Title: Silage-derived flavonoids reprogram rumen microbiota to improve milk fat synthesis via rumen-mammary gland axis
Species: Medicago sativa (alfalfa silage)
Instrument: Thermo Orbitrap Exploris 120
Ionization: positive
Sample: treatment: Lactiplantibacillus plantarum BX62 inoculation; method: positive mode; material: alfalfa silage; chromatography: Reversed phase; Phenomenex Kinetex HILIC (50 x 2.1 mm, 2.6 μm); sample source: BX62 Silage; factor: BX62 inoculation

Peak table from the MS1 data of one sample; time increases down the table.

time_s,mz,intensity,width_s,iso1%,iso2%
2,98.9752,4.1e6,1,-,-
3,98.9752,4.1e6,3,2,-
3,102.0912,7.1e6,3,-,-
6,79.0211,7.0e6,12,-,-
9,102.0912,6.9e6,7,-,-
10,98.9752,4.2e6,7,2,-
12,102.0912,7.5e6,2,-,-
14,102.0912,6.5e6,6,-,-
16,81.5205,6.3e6,3,-,-
17,79.0211,6.1e6,3,-,-
17,73.5315,3.3e6,2,-,-
18,143.0186,6.4e6,2,-,-
18,82.9964,1.7e6,3,-,-
19,319.1964,3.2e6,2,21,-
19,145.0344,2.7e6,3,-,-
19,173.0292,5.7e6,3,-,-
19,219.1074,5.4e6,3,18,17
19,159.0500,5.0e6,3,-,-
19,307.0120,2.5e6,2,30,-
19,274.9690,1.8e6,1,-,-
19,215.0399,1.6e6,3,-,-
19,162.0296,8.3e6,3,17,8
19,179.0399,6.7e6,3,12,17
19,245.0504,4.2e6,3,-,-
19,175.0449,3.2e6,3,-,-
19,244.1029,2.4e6,3,-,-
19,263.1336,2.2e6,3,-,-
19,202.0922,2.0e6,2,-,-
19,156.0504,1.8e6,3,-,-
19,157.0343,1.4e6,3,-,-
19,214.0921,1.4e6,3,-,-
19,191.0398,1.4e6,4,-,-
19,273.0302,1.3e6,3,-,-
19,297.9853,1.2e6,2,-,-
20,202.0559,7.3e6,3,14,14
20,343.1085,7.0e6,2,34,19
20,219.0537,4.9e6,3,-,-
20,427.0099,3.5e6,2,-,-
20,179.0762,3.4e6,3,-,-
20,361.1191,3.3e6,2,31,-
20,177.0430,3.0e6,3,-,-
20,160.0453,1.9e6,3,-,-
20,137.0294,1.8e6,3,-,-
20,175.0813,1.7e6,3,-,-
20,568.0245,1.6e6,1,-,-
20,90.0280,1.5e6,3,-,-
20,227.0397,1.5e6,3,-,-
20,219.0903,1.4e6,2,-,-
20,469.0202,9.5e6,2,43,22
20,79.0177,9.1e6,3,-,-
20,256.9644,9.1e6,2,-,-
20,343.0209,8.8e6,2,-,-
20,285.0480,8.4e6,2,-,-
20,468.0232,8.2e6,2,-,-
20,282.0133,6.9e6,2,17,-
20,340.9872,6.9e6,2,33,28
20,286.0434,6.7e6,2,31,-
20,72.0279,6.6e6,2,-,-
20,166.0514,6.5e6,3,14,14
20,382.9985,6.5e6,2,39,32
20,482.9996,6.1e6,2,50,48
20,116.9857,6.1e6,3,-,-
20,200.0229,5.4e6,3,15,-
20,425.0116,5.2e6,2,-,-
20,282.9997,4.7e6,2,-,-
20,344.0219,4.6e6,2,-,-
20,226.0098,4.3e6,2,-,-
20,227.0064,4.2e6,2,-,-
20,182.0660,3.7e6,3,-,-
20,345.0179,3.6e6,2,33,-
20,398.9762,3.5e6,2,-,-
20,426.0122,3.4e6,2,-,-
20,91.0445,3.3e6,3,-,-
20,141.0395,3.3e6,3,-,-
20,177.0067,3.2e6,3,-,-
20,217.0744,3.2e6,3,-,-
20,277.0080,3.0e6,2,-,-
20,84.0373,2.9e6,2,-,-
20,200.0591,2.8e6,3,-,-
20,70.5142,2.5e6,3,-,-
20,525.0122,2.5e6,1,-,-
20,274.9756,2.3e6,1,-,-
20,158.0122,2.3e6,3,-,-
20,71.5307,2.3e6,2,-,-
20,307.0625,2.0e6,2,-,-
20,367.0206,2.0e6,2,-,-
20,567.0237,2.0e6,1,-,-
20,301.0609,2.0e6,2,-,-
20,301.0083,1.9e6,2,-,-
20,385.0312,1.9e6,2,-,-
20,247.0147,1.8e6,2,-,-
20,526.0133,1.8e6,1,-,-
20,569.0216,1.7e6,1,-,-
20,139.0178,1.7e6,2,-,-
20,385.0675,1.7e6,2,-,-
20,527.0106,1.7e6,1,-,-
20,403.1662,1.6e6,2,-,-
20,289.0609,1.6e6,2,-,-
20,265.0248,1.4e6,2,-,-
20,185.0294,1.3e6,3,-,-
